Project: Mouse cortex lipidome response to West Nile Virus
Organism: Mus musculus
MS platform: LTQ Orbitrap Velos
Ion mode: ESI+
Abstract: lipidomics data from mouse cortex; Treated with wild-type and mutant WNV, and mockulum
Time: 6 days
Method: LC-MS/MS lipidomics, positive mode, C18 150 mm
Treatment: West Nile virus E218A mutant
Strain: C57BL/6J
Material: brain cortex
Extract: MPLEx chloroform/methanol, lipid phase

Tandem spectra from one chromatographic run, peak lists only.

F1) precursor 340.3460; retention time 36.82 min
strong (>30%): 305.2800 323.3241
medium (5-30%): 322.3148 323.9262
weak (<5%): 241.1647 256.3049

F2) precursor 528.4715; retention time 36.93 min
strong (>30%): 443.3642 465.4348 468.3336 470.3872 483.5143 497.7239 510.4351 511.4683
medium (5-30%): 193.1391 199.1758 220.0790 222.9257 255.2813 258.2169 283.2216 309.3204 330.1138 343.3545 351.1266 386.4690 400.1293 435.8228 440.3477 447.4426 449.4866 450.6717 467.3750 469.2362 471.1342 477.8560 482.8486 484.3756 513.4142
weak (<5%): 213.2183 267.2199 384.9916

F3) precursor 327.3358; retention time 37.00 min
strong (>30%): 98.9841 174.9920
medium (5-30%): 164.9217 233.0350 254.8274 309.2163
weak (<5%): 247.1098 255.1625 265.9968

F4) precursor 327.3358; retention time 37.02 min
strong (>30%): 250.9976
medium (5-30%): 174.9842 267.0948 281.2193 309.2380
weak (<5%): 137.1354 207.2018 253.1651 285.0828 291.1659 310.2956

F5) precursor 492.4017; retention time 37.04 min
strong (>30%): 270.2137 447.4267
medium (5-30%): 474.5030
weak (<5%): 429.3643 448.4301

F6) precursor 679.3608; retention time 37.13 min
strong (>30%): 253.2747 339.1000 523.4282 618.9822 634.9103 660.7289 661.6118 662.6332 670.4376
medium (5-30%): 177.0005 184.0348 313.1148 348.2874 353.1428 382.2706 400.9043 422.3976 464.4681 474.5198 491.6914 506.3526 510.4199 515.0939 517.3997 531.1410 535.6666 543.0541 550.4055 559.7358 575.6038 579.3848 581.7399 605.2118 606.5364 621.4161 631.7468

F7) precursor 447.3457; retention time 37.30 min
strong (>30%): 141.0439 289.2355 429.4079 430.4629 431.2386
medium (5-30%): 183.9915 204.9924 208.1562 211.2214 215.1212 240.1788 268.2394 283.3117 294.2872 315.2474 321.2606 341.3658 342.1686 349.2541 350.3248 363.3565 364.6650 368.1752 372.0715 387.0508 387.6865 389.1277 391.3281 401.7705 419.4099 428.7082 436.0944
weak (<5%): 160.0728 310.9606 327.1041 378.1391

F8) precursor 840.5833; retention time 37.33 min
strong (>30%): 655.6805 699.6187 822.5807 840.5731
medium (5-30%): 207.9982 341.2753 465.4491 482.3174 497.4226 606.4338 620.5061 633.6932 681.6670 742.6726 753.6296 779.7600 782.4985 797.5957 804.6040 823.4106
weak (<5%): 184.2215 268.1989 447.4699 464.3184 511.2902 512.3516 588.5444 657.5154 663.7070 796.6425 808.8947

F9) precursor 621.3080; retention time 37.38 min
strong (>30%): 565.2318 621.3162
medium (5-30%): 271.1194 335.1126 433.1686 509.2233
weak (<5%): 215.1324 241.1620 279.0705 351.1404 377.0928 453.2463 602.5966

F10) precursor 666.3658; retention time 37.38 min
strong (>30%): 509.1846 621.3095
medium (5-30%): 271.2053 279.1139 335.1763 433.1526 453.1215 565.2465
weak (<5%): 215.1426 223.0514

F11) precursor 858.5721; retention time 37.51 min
strong (>30%): 207.9974 673.5137
medium (5-30%): 120.9657 184.0728 509.2008 651.5317 771.4877
weak (<5%): 110.0210

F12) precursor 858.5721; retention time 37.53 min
strong (>30%): 673.6440 771.4535
medium (5-30%): 207.9509 509.2010 651.5995 691.5222 760.6163 799.6208
weak (<5%): 500.3380 652.4996 772.6125 798.6158 840.7396

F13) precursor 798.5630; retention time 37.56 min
strong (>30%): 146.9814 184.0729 615.4950
medium (5-30%): 124.9992 174.1347 222.1282 356.3627 363.2216 367.0448 372.7398 565.8516 588.2840 593.8682 735.3464
weak (<5%): 119.1573 270.0423 357.6706 427.7350

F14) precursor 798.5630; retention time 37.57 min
strong (>30%): 739.5554
medium (5-30%): 544.4845 615.5836 657.6102 755.8961 780.5642
weak (<5%): 711.5554

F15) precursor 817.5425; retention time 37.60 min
strong (>30%): 457.3076 481.2937 799.5978
medium (5-30%): 337.3625 392.4536 398.0805 477.3802 484.4376 485.4466 490.6696 497.5470 539.3813 551.2987 603.9210 639.7979 640.7372 676.6090 719.2731 719.8958 729.5939 730.2817 732.6212 733.2842 741.7185 753.6267 755.1519 756.6989 758.5309 771.7367 773.3362 774.6572 775.5803 782.6842 812.3047
weak (<5%): 341.3487 471.3746

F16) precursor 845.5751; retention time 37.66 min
strong (>30%): 163.1113 219.1736
medium (5-30%): 184.0732 346.1770 364.1855 470.2255 662.4747

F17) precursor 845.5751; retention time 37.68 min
strong (>30%): 632.3790 688.4282
medium (5-30%): 219.1951 470.2419 526.3491 660.6436 744.4492 786.6703 827.6205
weak (<5%): 576.3051 689.0834 787.5908

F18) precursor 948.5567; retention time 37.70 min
strong (>30%): 860.5160 861.5101 863.6396
medium (5-30%): 286.9676 538.5183 618.2669 619.3348 620.2888 683.6313 684.5736 754.6349 859.6105 862.5774 905.3618 916.4750 930.8716 946.9893
weak (<5%): 427.2149 511.4323 663.5323 725.3618 846.5359 890.5939 913.5116 931.9104

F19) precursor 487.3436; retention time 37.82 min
strong (>30%): 404.3241 469.4045 470.3834
medium (5-30%): 206.1335 208.1020 348.3415 386.3528 442.4103 471.3300

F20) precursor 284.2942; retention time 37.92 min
strong (>30%): 248.2383 266.2506
medium (5-30%): 249.2140 267.2404
weak (<5%): 199.1935 227.2310 247.2007

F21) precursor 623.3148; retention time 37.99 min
strong (>30%): 567.3108
medium (5-30%): 377.0242 378.1426 379.0830 434.2019 510.2831 511.2873 566.2963
weak (<5%): 322.0855 455.3652 593.3377

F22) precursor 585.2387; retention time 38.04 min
strong (>30%): 568.1476
medium (5-30%): 211.1261 339.9927

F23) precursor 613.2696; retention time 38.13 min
strong (>30%): 160.1224 353.2404 540.5264 567.6011 568.6098 576.9563 583.1473 595.7968
medium (5-30%): 133.0484 327.2404 528.1909 549.6921

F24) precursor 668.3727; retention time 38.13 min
strong (>30%): 623.3148
medium (5-30%): 336.1796 510.1871 511.1895 567.2516 622.3140
weak (<5%): 133.0638 280.1170 337.1809 509.1792 566.2473

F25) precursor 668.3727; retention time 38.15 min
strong (>30%): 623.4250
medium (5-30%): 570.7657 622.3796 625.4281

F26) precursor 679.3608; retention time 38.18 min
strong (>30%): 621.0649 661.4698 662.4166
medium (5-30%): 144.9986 155.0942 186.0106 232.2757 239.1138 279.2007 292.2055 293.1115 367.3536 412.2035 423.3632 439.3221 459.2834 481.3567 491.3234 494.6562 512.1083 515.0618 517.5016 548.6254 563.3168 576.2168 591.1649 593.5958 594.4546 597.0076 598.2084 611.1235 617.7383 619.3698 623.1503 637.6425 650.4103

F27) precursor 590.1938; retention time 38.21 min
strong (>30%): 590.1937
medium (5-30%): 124.0824 133.0854 194.1146 306.0361 377.0231 490.2844 529.2852
weak (<5%): 98.0257 120.9962 178.7841 185.9593 447.4854 456.1609

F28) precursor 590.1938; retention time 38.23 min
strong (>30%): 571.5486 572.4459 573.4938
medium (5-30%): 308.2915 309.2000 334.2850 390.4123 392.1866 459.3670 463.3150 480.4564 485.7432 491.3819 501.3421 502.4758 505.0932 507.3384 514.4216 515.2112 529.3943 530.2953 531.6027 547.1841 555.0591 557.5381 580.5352
weak (<5%): 213.1116 460.4525 492.4073 526.4909 546.4551

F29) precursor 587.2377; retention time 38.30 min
strong (>30%): 570.2518
medium (5-30%): 211.1048 212.1272 342.0537 568.6019 569.5327
weak (<5%): 213.2201

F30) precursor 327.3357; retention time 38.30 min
strong (>30%): 98.9840
medium (5-30%): 153.0703 164.9213 174.9911 233.0359 251.0463
weak (<5%): 181.0387 215.0707 286.9732

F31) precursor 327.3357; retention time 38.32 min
strong (>30%): 251.0304
medium (5-30%): 174.9664 197.0281 253.3171 267.1624 281.2964 282.2786 309.3425
weak (<5%): 265.2722 267.9783 269.1337 283.1637 285.2103

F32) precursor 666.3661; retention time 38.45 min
strong (>30%): 509.1848 621.3096
medium (5-30%): 271.2053 279.1142 335.1763 433.1527 453.1213 565.2466
weak (<5%): 215.1427 223.0514

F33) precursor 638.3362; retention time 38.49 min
strong (>30%): 526.1822 582.2453
medium (5-30%): 337.0236 393.0865 394.0882 525.1790 581.2389
weak (<5%): 173.1310 184.0717 221.8114 239.0463 311.2925

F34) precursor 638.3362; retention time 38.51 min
strong (>30%): 582.2692
medium (5-30%): 581.3433
weak (<5%): 526.4667 629.3704

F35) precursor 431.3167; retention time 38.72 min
strong (>30%): 318.9227 320.9195 348.2765 414.3460
medium (5-30%): 170.0810 206.0451 208.9130 210.9781
weak (<5%): 226.2426 292.3424

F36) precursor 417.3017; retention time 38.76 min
strong (>30%): 206.0382 334.2668 400.2887
medium (5-30%): 170.1534 399.3422 401.3013
weak (<5%): 212.1925 335.2253 372.2648

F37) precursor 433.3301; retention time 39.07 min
strong (>30%): 98.9840
medium (5-30%): 208.9525 210.9496
weak (<5%): 350.2416 416.2886

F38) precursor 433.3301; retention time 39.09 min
strong (>30%): 320.8926 322.8818
medium (5-30%): 210.9712 293.2307 318.8790 416.3626
weak (<5%): 208.9497 307.1482 350.2795 415.5021

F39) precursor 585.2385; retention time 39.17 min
strong (>30%): 211.0572 567.7726 568.4223
medium (5-30%): 195.0197 339.9961 425.4037 479.1067 521.4407 522.4199 527.4448 540.4418 566.6923
weak (<5%): 184.0789 255.2088 283.2316 311.3124 413.3792 465.3689 483.5372 500.1748 509.2597 524.3585 525.4197 526.5453 538.2988 539.4147

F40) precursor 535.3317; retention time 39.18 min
strong (>30%): 423.2074
medium (5-30%): 367.1445 479.2697
